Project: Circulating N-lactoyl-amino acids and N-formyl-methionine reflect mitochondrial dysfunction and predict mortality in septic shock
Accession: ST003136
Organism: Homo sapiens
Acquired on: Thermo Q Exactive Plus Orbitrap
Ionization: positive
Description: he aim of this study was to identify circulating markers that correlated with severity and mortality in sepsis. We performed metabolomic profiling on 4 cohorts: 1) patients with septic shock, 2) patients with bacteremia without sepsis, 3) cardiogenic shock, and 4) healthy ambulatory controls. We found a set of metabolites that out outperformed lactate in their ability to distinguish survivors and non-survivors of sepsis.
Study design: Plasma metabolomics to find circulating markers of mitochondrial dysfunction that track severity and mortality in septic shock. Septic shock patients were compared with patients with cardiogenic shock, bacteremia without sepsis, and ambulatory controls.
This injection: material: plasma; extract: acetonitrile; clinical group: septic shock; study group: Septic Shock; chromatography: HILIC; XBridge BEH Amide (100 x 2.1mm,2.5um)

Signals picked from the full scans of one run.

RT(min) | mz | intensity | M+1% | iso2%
1.79 | 97.040 | 9.9e4 | - | -
1.79 | 132.102 | 9.4e4 | - | -
1.79 | 205.086 | 9.0e4 | - | -
1.79 | 145.076 | 9.0e4 | - | -
1.81 | 424.342 | 5.6e5 | - | -
1.81 | 115.050 | 4.6e5 | - | -
1.81 | 904.591 | 4.5e5 | - | -
1.81 | 454.293 | 4.3e5 | 23 | -
1.81 | 214.144 | 2.6e5 | - | -
1.81 | 468.308 | 1.9e5 | - | -
1.81 | 144.102 | 1.3e5 | - | -
1.81 | 111.055 | 1.1e5 | - | -
1.81 | 906.598 | 9.9e4 | - | -
1.81 | 315.134 | 8.4e4 | - | -
1.81 | 461.148 | 7.9e4 | - | -
1.83 | 675.543 | 1.3e6 | 41 | -
1.83 | 400.342 | 9.6e5 | 29 | -
1.83 | 517.331 | 7.2e5 | 23 | -
1.83 | 500.304 | 5.6e5 | 33 | -
1.83 | 86.060 | 5.3e5 | - | -
1.83 | 398.327 | 3.9e5 | 32 | -
1.83 | 627.534 | 2.7e5 | - | -
1.83 | 187.144 | 2.6e5 | - | -
1.83 | 482.294 | 2.5e5 | 50 | -
1.83 | 673.527 | 1.8e5 | - | -
1.83 | 141.102 | 1.4e5 | - | -
1.83 | 887.564 | 1.0e5 | - | -
1.83 | 472.254 | 9.8e4 | - | -
1.83 | 132.068 | 8.9e4 | - | -
1.83 | 499.236 | 8.9e4 | - | -
1.83 | 93.021 | 7.5e4 | - | -
1.85 | 192.160 | 4.8e5 | - | -
1.85 | 199.144 | 3.9e5 | - | -
1.85 | 170.038 | 2.0e5 | - | -
1.85 | 161.071 | 1.4e5 | - | -
1.85 | 647.512 | 1.2e5 | - | -
1.85 | 288.038 | 1.2e5 | - | -
1.85 | 396.311 | 1.1e5 | - | -
1.85 | 880.590 | 1.0e5 | - | -
1.85 | 415.196 | 1.0e5 | - | -
1.87 | 407.221 | 9.6e5 | 19 | -
1.87 | 116.071 | 6.1e5 | - | -
1.87 | 372.311 | 3.8e5 | 30 | -
1.87 | 88.039 | 1.3e5 | - | -
1.87 | 149.071 | 8.5e4 | - | -
1.87 | 602.300 | 7.8e4 | - | -
1.87 | 283.122 | 7.3e4 | - | -
1.89 | 303.124 | 1.4e6 | 12 | 6
1.89 | 87.055 | 7.6e5 | - | -
1.89 | 80.050 | 6.7e5 | 11 | -
1.89 | 370.295 | 5.8e5 | 27 | -
1.89 | 125.004 | 3.9e5 | - | -
1.89 | 489.133 | 3.7e5 | - | -
1.89 | 247.061 | 1.8e5 | - | -
1.89 | 230.048 | 1.2e5 | - | -
1.89 | 204.087 | 9.9e4 | - | -
1.89 | 852.559 | 8.3e4 | - | -
1.91 | 227.060 | 1.5e6 | 8 | 4
1.91 | 511.116 | 1.1e6 | 17 | 8
1.91 | 198.033 | 8.9e5 | 7 | -
1.91 | 70.029 | 5.4e5 | - | -
1.91 | 283.027 | 3.4e5 | - | -
1.91 | 218.093 | 2.8e5 | - | -
1.91 | 185.104 | 2.5e5 | - | -
1.91 | 178.090 | 1.8e5 | - | -
1.91 | 99.001 | 1.8e5 | - | -
1.91 | 195.034 | 1.5e5 | - | -
1.91 | 242.990 | 1.3e5 | - | -
1.91 | 247.178 | 1.2e5 | - | -
1.91 | 208.057 | 1.1e5 | - | -
1.91 | 247.053 | 9.1e4 | - | -
1.91 | 358.295 | 8.2e4 | - | -
1.93 | 297.138 | 9.8e5 | 14 | -
1.93 | 248.063 | 2.0e5 | - | -
1.93 | 189.026 | 1.5e5 | - | -
1.93 | 849.774 | 1.2e5 | - | -
1.93 | 148.097 | 1.1e5 | - | -
1.93 | 316.155 | 9.8e4 | - | -
1.93 | 244.813 | 8.1e4 | - | -
1.95 | 123.055 | 1.5e6 | 7 | -
1.95 | 396.111 | 3.9e5 | 21 | -
1.95 | 259.080 | 1.8e5 | - | -
1.95 | 167.039 | 1.7e5 | - | -
1.95 | 283.176 | 1.5e5 | - | -
1.95 | 177.040 | 1.2e5 | - | -
1.95 | 127.009 | 9.2e4 | - | -
1.95 | 265.130 | 7.9e4 | - | -
1.97 | 126.091 | 1.0e6 | - | -
1.97 | 388.254 | 8.6e5 | 19 | -
1.97 | 344.228 | 6.3e5 | - | -
1.97 | 200.103 | 5.4e5 | - | -
1.97 | 239.149 | 4.4e5 | 14 | -
1.97 | 876.800 | 4.2e5 | - | -
1.97 | 316.114 | 3.4e5 | - | -
1.97 | 244.941 | 2.7e5 | - | -
1.97 | 477.174 | 2.1e5 | - | -
1.97 | 256.176 | 1.9e5 | - | -
1.97 | 245.117 | 1.3e5 | - | -
1.97 | 173.071 | 1.2e5 | - | -
1.97 | 327.202 | 7.7e4 | - | -
